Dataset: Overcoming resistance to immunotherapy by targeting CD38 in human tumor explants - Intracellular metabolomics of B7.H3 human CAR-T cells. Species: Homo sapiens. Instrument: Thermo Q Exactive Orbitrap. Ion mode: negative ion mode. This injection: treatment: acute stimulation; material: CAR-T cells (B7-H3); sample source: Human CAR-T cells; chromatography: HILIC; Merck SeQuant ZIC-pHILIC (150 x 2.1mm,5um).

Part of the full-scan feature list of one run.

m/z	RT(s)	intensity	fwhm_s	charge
174.067	263	4.5e5	5	-
213.089	263	4.5e5	5	-
123.020	263	4.4e5	18	-
185.083	263	4.4e5	5	-
203.093	263	4.4e5	5	-
255.099	263	4.2e5	5	-
370.869	263	4.1e5	8	-
193.073	263	4.1e5	6	-
176.046	263	4.1e5	5	-
243.099	263	4.1e5	10	-
191.093	263	4.1e5	6	-
199.062	263	3.9e5	6	-
212.094	263	3.9e5	7	-
150.031	263	3.9e5	5	-
116.025	263	3.8e5	6	-
204.089	263	3.8e5	10	-
241.084	263	3.8e5	5	-
162.031	263	3.7e5	5	-
152.046	263	3.7e5	5	-
196.062	263	3.6e5	5	-
242.104	263	3.6e5	7	-
158.036	263	3.5e5	6	-
188.057	263	3.5e5	7	-
237.089	263	3.3e5	8	-
120.020	263	3.3e5	5	-
174.078	263	3.2e5	9	-
217.073	263	3.2e5	7	-
161.083	263	3.2e5	9	-
159.031	263	3.1e5	5	-
135.020	263	3.1e5	5	-
164.083	263	3.1e5	8	-
253.083	263	3.1e5	7	-
310.902	263	3.1e5	8	-
203.057	263	3.1e5	6	-
180.077	263	3.0e5	24	-
183.067	263	3.0e5	6	-
239.104	263	3.0e5	10	-
155.035	263	3.0e5	47	-
194.093	263	3.0e5	56	-
177.041	263	3.0e5	8	-
173.957	263	2.9e5	9	-
215.056	263	2.7e5	31	-
138.031	263	2.7e5	6	-
165.078	263	2.7e5	10	-
226.073	263	2.7e5	5	-
218.068	263	2.7e5	10	-
172.051	263	2.7e5	10	-
294.109	263	2.6e5	56	-
190.062	263	2.6e5	6	-
194.939	263	2.6e5	8	-
185.046	263	2.5e5	73	-
224.093	263	2.4e5	7	-
143.035	263	2.4e5	8	-
283.093	263	2.3e5	7	-
176.083	263	2.3e5	8	-
192.077	263	2.2e5	8	-
266.115	263	2.0e5	10	-
284.125	263	2.0e5	28	-
252.099	263	1.9e5	8	-
269.078	263	1.9e5	13	-
240.099	263	1.8e5	17	-
189.041	263	1.8e5	7	-
280.094	263	1.7e5	15	-
242.067	263	1.6e5	28	-
147.056	263	1.6e5	7	-
208.072	263	1.5e5	115	-
296.088	263	1.5e5	36	-
223.083	263	1.5e5	7	-
477.099	266	4.2e5	14	-
228.126	267	8.9e5	59	1
369.046	267	1.7e5	13	-
87.009	268	1.3e6	28	-
445.073	268	2.0e5	13	-
96.009	268	2.0e5	24	-
215.067	269	4.0e5	23	-
142.014	269	3.2e5	9	-
218.103	270	5.6e5	39	-
208.119	270	5.4e5	19	-
211.024	272	6.4e5	12	-
199.072	272	5.8e5	23	-
229.134	272	3.3e5	63	-
219.051	273	2.9e5	35	-
243.014	273	2.0e5	13	-
496.076	274	3.4e5	16	1
145.014	276	8.2e5	25	-
404.047	276	2.3e5	13	-
269.030	277	1.0e6	24	-
112.051	277	8.0e5	13	-
187.025	277	3.2e5	31	-
525.099	277	1.6e5	27	-
115.070	279	1.2e6	14	-
199.024	279	4.6e5	97	-
433.062	279	3.5e5	21	-
309.022	280	1.3e6	19	1
117.019	280	1.3e6	29	-
189.004	280	1.2e6	24	-
85.029	280	1.1e6	19	-
221.030	280	9.1e5	32	-
391.014	280	8.2e5	23	1
443.063	280	6.7e5	14	-
